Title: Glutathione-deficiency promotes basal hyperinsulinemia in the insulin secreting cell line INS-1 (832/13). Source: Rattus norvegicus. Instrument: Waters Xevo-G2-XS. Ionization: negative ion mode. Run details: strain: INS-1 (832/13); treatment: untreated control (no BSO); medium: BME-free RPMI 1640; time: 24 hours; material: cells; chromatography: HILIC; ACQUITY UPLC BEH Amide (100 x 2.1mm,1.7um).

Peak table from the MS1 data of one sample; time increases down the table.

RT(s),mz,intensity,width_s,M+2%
392,288.035,8.0e3,3,-
392,686.833,7.0e3,3,-
392,388.969,6.1e3,2,-
393,275.022,6.5e4,2,-
393,455.097,4.9e4,3,3
393,290.982,1.8e4,2,-
393,435.173,1.5e4,4,-
393,429.014,9.1e3,2,-
393,628.811,5.9e3,4,-
393,331.946,5.8e3,3,-
393,274.025,1.2e4,3,-
393,321.051,6.2e3,3,-
393,478.205,4.3e4,3,4
393,992.474,5.9e3,4,-
394,214.049,4.6e4,5,-
394,358.088,1.1e4,5,-
394,78.957,9.6e3,5,-
394,506.208,7.2e3,3,-
394,171.005,6.0e3,4,-
394,376.455,4.3e4,5,-
394,302.099,2.3e4,3,-
394,775.192,1.6e4,2,8
394,531.119,1.3e4,5,10
395,550.142,9.4e3,3,-
395,689.818,6.4e3,3,-
395,273.039,1.6e4,3,-
395,407.167,1.3e4,3,-
395,393.150,5.7e3,3,-
396,273.036,1.3e4,3,-
396,248.970,1.1e4,4,-
396,502.178,7.7e3,2,-
397,318.130,8.5e3,2,-
397,421.076,8.2e3,5,-
397,356.993,4.7e4,2,4
397,225.098,1.9e4,3,-
397,374.979,1.1e4,3,56
397,382.099,7.3e3,2,-
397,248.973,1.2e4,9,-
397,255.232,7.1e3,26,-
398,321.130,1.3e4,3,-
398,463.174,7.1e4,2,4
398,462.178,1.3e4,3,-
399,141.016,1.1e4,31,-
400,254.990,1.2e4,2,-
400,920.961,1.1e4,3,-
400,316.113,8.8e3,2,-
400,288.087,8.0e3,2,-
400,393.150,7.5e3,3,-
400,233.075,7.2e3,3,-
400,406.037,1.1e4,2,18
400,78.957,8.3e3,6,-
401,218.067,6.2e4,4,-
401,200.056,3.3e4,4,-
401,128.034,2.8e4,5,-
401,308.418,1.9e4,3,-
401,102.054,6.5e3,6,-
401,639.186,5.9e3,3,-
402,391.136,3.1e4,2,-
402,532.189,3.3e4,3,5
402,233.078,2.2e4,3,-
402,248.970,1.1e4,2,-
402,492.194,6.0e3,4,-
403,472.737,6.2e3,3,-
403,565.092,1.4e4,6,16
403,1144.237,8.3e4,4,-
403,879.387,2.8e4,2,-
403,272.086,2.4e4,3,-
403,428.214,2.0e4,3,-
403,423.276,7.0e3,4,-
404,422.272,6.3e3,3,-
404,421.157,2.8e4,3,-
404,439.156,2.3e4,3,7
405,386.034,6.8e3,3,-
405,243.096,8.8e3,3,-
405,405.151,2.5e4,2,-
405,321.167,7.8e3,3,-
405,483.182,6.3e3,3,13
406,396.115,1.5e4,3,-
407,398.127,2.4e4,6,-
407,349.126,5.8e3,2,-
407,508.142,5.9e3,3,-
407,544.188,5.8e3,3,-
407,304.114,5.2e4,3,-
408,236.870,7.3e3,6,-
408,240.870,1.9e4,5,-
408,234.873,9.4e3,3,-
408,162.892,7.6e3,5,-
408,239.870,7.5e3,7,-
409,175.035,2.8e4,2,-
409,237.870,1.1e4,5,-
409,255.232,7.7e3,30,-
409,522.208,6.4e3,4,-
409,434.991,5.8e3,3,-
409,160.891,5.6e3,6,-
409,242.873,7.4e3,6,-
410,391.135,1.4e4,3,-
410,366.121,1.3e4,6,-
410,238.869,8.5e3,5,-
411,534.096,1.5e4,3,-
411,436.229,1.2e4,3,-
411,219.060,9.8e3,3,-
411,633.318,8.5e3,3,-
412,421.075,2.5e4,4,6
412,633.323,1.0e4,3,-
412,558.065,2.2e4,3,-
412,478.180,8.9e3,3,-
412,420.159,5.8e3,3,-
412,704.253,5.7e3,3,-
412,218.067,7.3e3,4,-
412,260.089,6.6e3,2,-
412,76.968,6.5e3,24,-
413,203.066,1.9e4,2,-
413,204.050,1.6e4,4,-
413,186.040,1.1e4,5,-
413,424.034,7.2e3,3,-
413,306.083,4.3e4,6,-
413,406.021,8.7e3,3,-
413,471.105,8.5e3,3,-
413,428.057,6.0e3,3,-
414,477.189,1.6e4,3,-
414,508.144,1.4e4,3,7
414,343.091,1.0e4,3,-
414,448.167,8.3e3,3,-
414,601.276,7.0e3,3,-
414,458.224,6.6e3,3,-
414,693.295,3.3e4,2,7
414,560.258,1.2e4,3,-
415,280.105,2.3e4,4,-
415,469.164,2.1e4,3,-
415,919.367,7.7e3,3,-
415,237.090,5.3e4,17,5
415,442.153,6.6e3,7,-
415,425.123,5.7e3,15,-
415,172.957,5.5e4,14,-
415,196.993,1.9e4,14,-
415,246.071,1.4e4,3,-
415,489.148,8.6e3,3,-
415,864.417,7.7e3,3,-
416,246.074,1.4e4,3,-
416,229.082,9.9e3,3,-
416,391.148,1.1e4,2,-
416,429.058,8.7e3,3,-
416,232.925,1.5e4,5,-
416,154.946,2.7e4,14,-
416,462.178,2.6e4,2,-
416,171.006,1.7e4,3,-
417,248.973,1.1e4,23,-
417,94.979,1.6e4,25,-
418,218.067,6.4e3,2,-
418,440.345,7.5e4,2,-
418,334.124,2.6e4,2,12
418,396.141,2.5e4,2,-
418,462.113,1.9e4,1,-
418,197.566,9.5e3,2,-
418,477.190,7.3e4,1,-
418,480.129,2.4e4,1,-
418,440.514,2.3e4,2,-
418,325.184,1.4e4,17,-
418,476.192,1.4e4,2,-
418,493.027,9.0e3,2,-
418,526.170,7.5e3,2,-
419,424.047,6.2e4,1,-
419,494.028,1.9e4,2,-
419,387.047,1.9e4,1,-
419,496.033,1.6e4,2,8
419,492.026,1.4e4,2,-
419,435.127,1.2e4,2,-
419,604.060,9.4e3,1,-
419,377.065,7.5e3,2,-
419,388.056,5.7e3,3,-
419,562.036,1.7e4,3,-
419,252.914,2.5e4,3,-
419,156.925,2.2e4,3,-
419,175.936,1.3e4,3,-
420,660.002,2.4e4,3,-
420,344.005,2.1e4,3,-
420,540.287,6.9e4,3,-
420,760.070,6.8e4,2,10
420,236.882,2.7e4,3,-
420,880.021,2.0e4,2,16
420,782.052,1.1e4,3,18
420,79.956,6.3e4,3,-
420,196.923,3.4e4,3,-
420,216.907,3.0e4,3,-
420,97.612,2.0e4,2,-
420,540.478,1.9e4,2,-
420,97.958,1.3e4,3,-
420,558.306,1.3e4,2,-
420,408.012,1.2e4,3,-
420,1081.120,1.0e4,2,16
420,426.024,7.9e3,3,-
420,540.591,6.9e3,2,-
420,195.927,6.2e3,3,-
421,643.082,6.0e3,2,-
421,216.910,2.9e4,3,-
421,168.042,9.4e3,5,-
421,281.058,1.8e4,3,-
421,563.364,1.2e4,2,-
421,418.092,8.0e3,3,-
422,726.027,4.5e4,3,-
